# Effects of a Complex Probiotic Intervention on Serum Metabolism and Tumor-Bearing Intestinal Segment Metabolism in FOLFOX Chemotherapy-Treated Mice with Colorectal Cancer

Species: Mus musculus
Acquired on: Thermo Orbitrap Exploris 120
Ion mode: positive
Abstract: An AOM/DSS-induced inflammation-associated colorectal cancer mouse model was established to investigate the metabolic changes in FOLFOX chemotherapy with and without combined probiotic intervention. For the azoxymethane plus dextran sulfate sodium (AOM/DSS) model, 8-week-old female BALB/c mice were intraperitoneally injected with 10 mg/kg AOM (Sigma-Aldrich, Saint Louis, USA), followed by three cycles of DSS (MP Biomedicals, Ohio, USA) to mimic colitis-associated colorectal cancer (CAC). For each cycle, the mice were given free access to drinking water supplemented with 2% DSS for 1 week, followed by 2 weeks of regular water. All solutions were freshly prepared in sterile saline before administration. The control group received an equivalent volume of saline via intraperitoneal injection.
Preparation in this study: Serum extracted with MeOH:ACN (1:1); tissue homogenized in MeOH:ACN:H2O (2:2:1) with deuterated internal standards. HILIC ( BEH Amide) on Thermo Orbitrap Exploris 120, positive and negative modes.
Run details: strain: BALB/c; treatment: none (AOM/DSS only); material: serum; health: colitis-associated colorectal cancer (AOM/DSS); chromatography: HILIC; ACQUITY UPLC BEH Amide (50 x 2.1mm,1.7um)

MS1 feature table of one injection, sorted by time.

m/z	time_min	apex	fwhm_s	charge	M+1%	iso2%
516.868	3.39	1.0e6	3	-	-	-
256.014	3.39	1.0e6	2	-	-	-
475.867	3.39	9.9e5	3	-	-	-
361.978	3.39	9.6e5	3	-	-	-
569.850	3.39	9.3e5	2	-	-	-
648.890	3.39	9.0e5	5	-	-	-
443.982	3.39	6.5e5	3	-	-	-
708.883	3.39	6.2e5	3	-	-	-
482.906	3.39	5.2e5	4	-	-	-
460.924	3.39	4.8e5	3	-	-	-
898.858	3.39	4.7e5	3	-	-	-
422.050	3.40	2.4e6	3	-	-	-
216.033	3.40	2.2e6	3	-	-	-
298.036	3.40	1.4e6	2	-	-	-
551.975	3.40	1.4e6	2	-	-	-
504.053	3.40	1.4e6	3	-	-	-
404.001	3.40	1.3e6	2	-	-	-
469.972	3.40	1.1e6	3	-	-	-
487.847	3.40	6.0e5	3	-	-	-
670.872	3.40	5.7e5	3	-	-	-
345.947	3.40	4.9e5	5	-	-	-
566.888	3.40	4.7e5	3	-	-	-
540.829	3.40	3.9e5	3	-	-	-
672.852	3.40	3.1e5	4	-	-	-
321.997	3.41	1.9e6	3	-	-	-
90.055	3.41	1.5e6	4	-	-	-
528.849	3.41	1.5e6	5	-	-	-
282.005	3.41	1.5e6	3	-	-	-
387.969	3.41	1.4e6	3	-	-	-
544.880	3.41	1.3e6	5	-	-	-
400.903	3.41	1.0e6	5	-	-	-
541.819	3.41	8.2e5	3	-	-	-
133.074	3.41	7.4e5	2	-	-	-
493.933	3.41	7.0e5	2	-	-	-
588.870	3.41	6.1e5	4	-	-	-
954.686	3.41	6.0e5	5	-	-	-
128.960	3.41	4.8e5	5	-	-	-
932.703	3.41	4.6e5	4	-	-	-
605.792	3.41	4.5e5	3	-	-	-
908.742	3.41	3.9e5	3	-	-	-
466.841	3.41	3.7e5	3	-	-	-
484.885	3.41	3.7e5	4	-	-	-
884.787	3.41	3.6e5	5	-	-	-
754.855	3.41	3.4e5	2	-	-	-
650.872	3.41	3.4e5	4	-	-	-
499.828	3.41	3.4e5	3	-	-	-
612.832	3.41	3.3e5	4	-	-	-
665.817	3.41	3.0e5	4	-	-	-
116.082	3.42	2.4e6	3	-	-	-
462.877	3.42	1.7e6	5	-	-	-
265.111	3.42	1.1e6	11	-	-	-
634.815	3.42	4.9e5	5	-	-	-
506.868	3.42	4.8e5	5	-	-	-
718.798	3.42	4.3e5	4	-	-	-
802.780	3.42	3.9e5	3	-	-	-
583.810	3.42	3.9e5	3	-	-	-
740.779	3.42	3.7e5	4	-	-	-
144.927	3.42	3.5e5	14	-	-	-
656.801	3.42	3.2e5	3	-	-	-
650.842	3.42	3.1e5	3	-	-	-
824.760	3.42	2.9e5	3	-	-	-
462.903	3.42	2.8e5	3	-	-	-
667.793	3.42	2.6e5	3	-	-	-
568.868	3.42	2.4e5	4	-	-	-
208.938	3.42	2.4e5	4	-	-	-
910.722	3.42	2.3e5	3	-	-	-
813.774	3.42	2.2e5	3	-	-	-
886.764	3.42	2.0e5	4	-	-	-
603.819	3.42	1.9e5	3	-	-	-
771.783	3.42	1.7e5	4	-	-	-
329.007	3.42	1.5e5	5	-	-	-
424.864	3.43	1.3e6	5	-	-	-
128.957	3.43	1.0e6	3	-	-	-
530.829	3.43	9.2e5	5	-	-	-
318.900	3.43	9.2e5	5	-	-	-
592.829	3.43	8.8e5	5	1	15	-
614.811	3.43	8.8e5	5	1	12	-
402.882	3.43	8.5e5	5	-	-	-
104.107	3.43	7.3e5	23	-	-	-
486.864	3.43	7.1e5	5	-	-	-
126.103	3.43	6.0e5	9	-	-	-
568.841	3.43	5.9e5	5	-	-	-
720.774	3.43	4.4e5	4	-	-	-
590.849	3.43	4.3e5	5	-	-	-
760.793	3.43	3.9e5	5	-	-	-
464.882	3.43	3.1e5	3	-	-	-
780.802	3.43	3.1e5	4	-	-	-
696.816	3.43	2.9e5	4	-	-	-
950.739	3.43	2.3e5	3	-	-	-
296.918	3.43	2.1e5	3	-	-	-
970.747	3.43	1.7e5	3	-	-	-
959.757	3.43	1.7e5	3	-	-	-
1032.749	3.43	1.6e5	4	-	-	-
926.780	3.43	1.6e5	3	-	-	-
630.867	3.43	1.5e5	3	-	-	-
253.924	3.43	1.4e5	13	-	-	-
217.105	3.43	1.3e5	7	-	-	-
1056.706	3.43	1.2e5	3	-	-	-
835.756	3.43	1.1e5	3	-	-	-
848.721	3.43	1.1e5	3	-	-	-
